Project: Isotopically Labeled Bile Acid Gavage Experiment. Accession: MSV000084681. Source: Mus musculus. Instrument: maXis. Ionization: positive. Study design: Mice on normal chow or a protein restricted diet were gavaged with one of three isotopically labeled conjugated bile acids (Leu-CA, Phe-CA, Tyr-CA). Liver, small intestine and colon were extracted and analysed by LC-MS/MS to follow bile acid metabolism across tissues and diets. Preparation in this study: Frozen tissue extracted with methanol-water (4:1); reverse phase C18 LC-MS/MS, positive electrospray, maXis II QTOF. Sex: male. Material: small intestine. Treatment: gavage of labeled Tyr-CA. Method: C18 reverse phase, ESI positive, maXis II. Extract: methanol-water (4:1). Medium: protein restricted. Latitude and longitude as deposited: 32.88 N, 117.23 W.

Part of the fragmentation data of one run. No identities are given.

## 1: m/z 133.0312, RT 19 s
mz,intensity
85.0485,5
86.0958,100
87.0243,5
91.0552,41
102.0948,6
107.0484,24
117.0572,5
119.0776,4

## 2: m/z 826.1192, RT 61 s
mz,intensity
188.0702,37
189.0740,5
205.0965,17
622.0277,100
623.0317,19

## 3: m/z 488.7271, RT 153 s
mz,intensity
120.0804,100
121.0842,12
129.0641,6
175.1186,10
177.1013,15
255.1455,24
272.1724,8
276.1323,8
288.0823,5
313.1092,4
326.1810,5
343.2094,22
359.1189,5
458.2332,9

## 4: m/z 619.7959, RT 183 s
mz,intensity
289.9448,7
290.9263,5
331.9545,13
351.9599,9
353.9568,5
393.9713,22
395.9664,4
413.9764,17
415.9725,12
455.9868,17
457.9841,6
475.9944,18
477.9890,33
478.9950,4
540.0065,100
541.0097,7
558.0186,31

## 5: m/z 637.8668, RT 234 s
mz,intensity
199.1790,7
227.1735,11
311.0795,11
326.2426,4
333.0629,100
385.0552,5

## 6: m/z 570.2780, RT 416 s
mz,intensity
124.9363,14
142.9470,5
341.3020,5
465.2353,100
466.2379,19
483.2455,94
484.2482,23
570.2747,9

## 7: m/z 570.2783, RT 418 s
mz,intensity
124.9363,13
216.9882,4
234.9953,6
465.2349,89
466.2374,25
467.2459,5
483.2453,100
484.2502,23
570.2802,16

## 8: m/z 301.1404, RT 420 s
mz,intensity
118.9202,19
136.9310,100
154.9403,67
172.9512,37
174.9439,8
190.9625,22
192.9550,34
210.9688,28
228.9772,23
246.9871,7

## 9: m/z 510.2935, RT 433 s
mz,intensity
86.0943,6
104.1065,100
105.1098,7
124.9990,22
166.0630,9
184.0730,81
185.0737,7
382.2393,6
449.2461,7
510.2883,7

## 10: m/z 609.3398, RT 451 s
mz,intensity
197.0759,3
200.9540,2
253.1054,3
253.1354,3
255.1176,4
337.2011,4
338.2110,2
377.2662,4
401.2411,3
607.3205,13
609.3392,100

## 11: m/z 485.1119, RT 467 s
mz,intensity
80.9464,2
181.0815,2
209.0774,2
226.9494,2
283.0461,2
341.3066,2
485.1129,100

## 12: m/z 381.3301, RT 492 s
mz,intensity
111.0374,11
113.0142,4
127.0314,6
129.0464,30
145.0416,31
221.0827,4
313.2150,4
347.2888,5
363.3182,15
364.3148,5
365.3014,9
366.2996,5
381.3308,100

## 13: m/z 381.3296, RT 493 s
mz,intensity
111.0381,16
123.0413,4
123.1155,4
127.0313,7
129.0471,14
130.0414,3
145.0413,10
163.0713,3
313.2068,4
347.2869,4
363.3192,20
364.3245,8
365.3004,9
381.3290,100

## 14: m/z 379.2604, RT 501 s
mz,intensity
111.0384,45
123.0416,14
127.0297,19
129.0462,70
130.0508,16
145.0422,54
193.0819,26
207.0954,12
209.0775,37
235.1288,15
237.1087,19
239.0877,11
295.1949,46
296.2047,11
313.2053,92
314.2106,11
321.1236,13
331.2145,100
347.2819,19
363.3192,26

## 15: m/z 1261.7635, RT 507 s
mz,intensity
186.0755,25
204.0858,49
205.0895,5
366.1393,100
367.1419,16
572.5255,7

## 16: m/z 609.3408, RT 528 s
mz,intensity
83.0589,2
115.0837,4
137.0540,3
158.9642,4
200.9521,32
226.9517,4
237.1078,5
241.0711,2
253.1062,4
263.1297,2
278.1411,2
336.9209,3
607.3253,12
609.3390,100

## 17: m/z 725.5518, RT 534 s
mz,intensity
86.0969,16
123.0440,9
146.9813,37
184.0726,50
200.9548,8
216.9228,11
266.2821,19
279.2676,10
320.8602,11
361.2738,100
362.2829,11
364.2582,14
542.4882,60
543.4949,34
544.5022,64
545.5117,27
666.4810,54
667.4911,39
668.4993,74
669.4996,23
685.4299,8
725.5530,48

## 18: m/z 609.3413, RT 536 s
mz,intensity
115.0867,2
158.9639,2
195.0966,2
200.9510,20
209.0806,2
223.0945,3
336.9246,3
549.3270,3
607.3267,7
609.3394,100

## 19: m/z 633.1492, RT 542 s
mz,intensity
90.9758,2
177.0926,1
197.0777,1
216.9212,1
226.9512,8
237.1079,1
294.8565,1
300.0598,1
355.0712,2
356.0690,2
357.0633,3
362.9274,1
596.3164,1
633.1495,100

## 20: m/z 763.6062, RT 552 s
mz,intensity
184.0726,40
393.2973,100
394.3007,24

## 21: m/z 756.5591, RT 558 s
mz,intensity
184.0727,22
185.0758,1
756.5598,100

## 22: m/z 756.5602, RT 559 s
mz,intensity
184.0728,9
502.3351,1
576.4975,1
756.5599,100

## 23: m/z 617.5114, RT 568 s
mz,intensity
158.9628,7
185.8873,6
216.9232,11
218.9227,6
226.9513,6
313.2755,6
339.2889,11
349.1648,6
351.9574,11
353.9557,8
393.9720,9
413.9721,6
415.9731,13
416.9530,5
455.9854,11
457.9829,7
475.9940,20
477.9886,16
540.0041,77
558.0126,12
615.4813,8
617.5104,100

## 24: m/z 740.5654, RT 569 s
mz,intensity
146.9828,1
184.0732,3
200.9522,1
216.9206,1
226.9496,1
336.9215,1
339.2322,1
361.2801,1
507.4148,1
508.4187,1
560.5027,2
561.5080,1
597.4883,3
598.4905,1
601.5190,2
602.5182,1
617.5102,2
684.4991,1
737.5015,1
737.6370,1
740.5651,100

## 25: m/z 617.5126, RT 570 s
mz,intensity
123.0410,5
158.9648,9
216.9216,9
218.9208,7
226.9505,8
245.9319,5
289.9411,6
311.1536,5
351.9577,7
393.9706,18
395.9685,5
415.9762,12
455.9824,12
475.9948,17
477.9883,19
540.0035,62
558.0171,35
615.4033,5
615.4657,6
615.5052,7
615.5873,7
617.5083,100

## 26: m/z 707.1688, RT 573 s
mz,intensity
184.0728,100
185.0759,10
707.1696,15

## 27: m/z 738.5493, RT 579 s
mz,intensity
164.0078,1
184.0733,2
311.2598,1
484.3263,1
507.4152,1
560.4998,1
597.4899,1
598.4854,1
738.5493,100

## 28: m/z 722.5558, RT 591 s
mz,intensity
121.1011,5
125.0002,6
158.9643,10
184.0723,100
197.0764,4
200.9515,8
216.9241,6
226.9509,21
267.2911,5
284.2930,7
363.2917,4
538.5223,14
539.5236,48
540.5275,11
542.4905,7
552.5322,4
557.5309,12
577.5172,5
578.5217,53
579.5228,13
685.4487,5
722.5563,56

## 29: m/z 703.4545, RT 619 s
mz,intensity
90.9765,5
123.0402,5
158.9630,26
184.0715,11
193.0821,6
200.9558,5
216.9229,7
226.9507,100
227.9555,5
294.9402,5
362.9250,18
430.9070,5
701.4291,6
701.5569,5
703.4531,53

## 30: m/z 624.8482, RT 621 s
mz,intensity
90.9763,4
158.9646,9
216.9215,14
218.9205,4
226.9508,23
477.9862,5
540.0070,7
622.0292,100
623.0309,13
